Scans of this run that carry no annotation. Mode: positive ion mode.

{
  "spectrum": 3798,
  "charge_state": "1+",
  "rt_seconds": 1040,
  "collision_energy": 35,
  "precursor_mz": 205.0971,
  "ms2": [[188.063, 1.000]]
}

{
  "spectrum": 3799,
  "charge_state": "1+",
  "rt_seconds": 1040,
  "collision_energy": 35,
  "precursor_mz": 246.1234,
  "ms2": [[176.065, 0.074], [188.951, 0.067], [200.027, 0.053], [202.008, 0.074], [203.022, 0.105], [204.080, 0.379], [204.999, 1.000], [206.202, 0.067], [207.067, 0.116], [209.142, 0.061], [215.975, 0.045], [217.229, 0.108], [217.963, 0.114], [222.914, 0.262], [228.083, 0.180]]
}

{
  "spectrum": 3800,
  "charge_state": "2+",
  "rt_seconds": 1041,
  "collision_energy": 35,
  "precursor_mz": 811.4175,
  "ms2": [[666.073, 0.121], [679.850, 0.275], [680.540, 0.254], [722.641, 0.112], [736.627, 1.000], [737.559, 0.138], [788.125, 0.174], [788.966, 0.042], [793.151, 0.073], [794.149, 0.042], [801.694, 0.047], [994.470, 0.040], [1065.486, 0.076], [1164.634, 0.167], [1165.562, 0.084], [1221.538, 0.054]]
}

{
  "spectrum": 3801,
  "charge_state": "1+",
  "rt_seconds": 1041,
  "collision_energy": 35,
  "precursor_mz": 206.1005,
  "ms2": [[188.217, 0.064], [189.051, 1.000]]
}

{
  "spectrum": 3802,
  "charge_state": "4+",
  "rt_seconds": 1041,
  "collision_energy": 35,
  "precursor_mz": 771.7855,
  "ms2": [[739.452, 0.139], [751.843, 0.175], [753.626, 0.118], [756.283, 0.510], [756.974, 0.121], [758.440, 0.192], [759.133, 0.126], [760.728, 0.921], [939.411, 0.115], [949.514, 0.142], [966.775, 0.167], [968.468, 0.107], [974.755, 0.109], [975.947, 0.151], [976.640, 0.138], [979.382, 0.207], [980.218, 0.122], [982.029, 0.123], [985.168, 0.360], [985.945, 0.354], [991.223, 0.974], [991.874, 1.000]]
}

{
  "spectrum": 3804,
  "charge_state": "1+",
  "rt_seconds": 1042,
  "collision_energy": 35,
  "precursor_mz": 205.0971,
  "ms2": [[188.091, 1.000]]
}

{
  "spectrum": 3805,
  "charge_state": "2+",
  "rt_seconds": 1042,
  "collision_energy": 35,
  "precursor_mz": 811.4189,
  "ms2": [[665.794, 0.100], [666.560, 0.153], [679.849, 0.423], [680.514, 0.483], [722.673, 0.201], [728.040, 0.066], [736.361, 1.000], [737.047, 0.886], [737.970, 0.056], [787.951, 0.190], [788.688, 0.164], [793.214, 0.101], [794.063, 0.068], [801.722, 0.108], [994.429, 0.072], [1065.546, 0.110], [1066.566, 0.073], [1164.516, 0.300], [1165.602, 0.161], [1166.534, 0.055], [1221.542, 0.096], [1222.597, 0.076]]
}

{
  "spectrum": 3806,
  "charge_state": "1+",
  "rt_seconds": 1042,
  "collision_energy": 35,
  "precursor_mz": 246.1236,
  "ms2": [[175.996, 0.050], [202.983, 0.061], [204.048, 0.496], [204.989, 1.000], [206.878, 0.155], [209.099, 0.054], [218.241, 0.151], [219.166, 0.071], [222.955, 0.256], [224.982, 0.187], [228.045, 0.232], [229.024, 0.053]]
}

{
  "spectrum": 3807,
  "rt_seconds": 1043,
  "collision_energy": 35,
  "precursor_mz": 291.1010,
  "ms2": [[145.029, 0.292], [162.030, 1.000], [170.080, 0.642], [273.075, 0.073], [274.167, 0.059]]
}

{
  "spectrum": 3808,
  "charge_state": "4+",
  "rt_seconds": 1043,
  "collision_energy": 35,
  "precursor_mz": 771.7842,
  "ms2": [[736.813, 0.113], [743.712, 0.219], [751.919, 0.163], [753.413, 0.095], [754.247, 0.184], [756.282, 0.640], [758.090, 0.231], [758.760, 0.145], [760.673, 1.000], [948.992, 0.257], [962.069, 0.112], [965.930, 0.171], [966.884, 0.110], [974.640, 0.108], [979.873, 0.172], [981.846, 0.119], [984.753, 0.138], [985.541, 0.763], [990.458, 0.099], [991.185, 0.923], [991.796, 0.689], [996.509, 0.121]]
}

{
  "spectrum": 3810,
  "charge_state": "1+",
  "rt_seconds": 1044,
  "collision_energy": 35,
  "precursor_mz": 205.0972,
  "ms2": [[188.072, 1.000]]
}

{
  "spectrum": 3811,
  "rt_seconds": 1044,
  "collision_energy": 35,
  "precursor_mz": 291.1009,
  "ms2": [[144.990, 0.318], [162.039, 1.000], [170.108, 0.587], [234.022, 0.044], [273.147, 0.081], [274.182, 0.056]]
}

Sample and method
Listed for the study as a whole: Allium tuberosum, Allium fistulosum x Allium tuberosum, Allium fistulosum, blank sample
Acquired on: LTQ-FT (Thermo Fisher Scientific)
Sample: cultivar: Kinumidori; tissue: leaf; organism: Allium tuberosum
Data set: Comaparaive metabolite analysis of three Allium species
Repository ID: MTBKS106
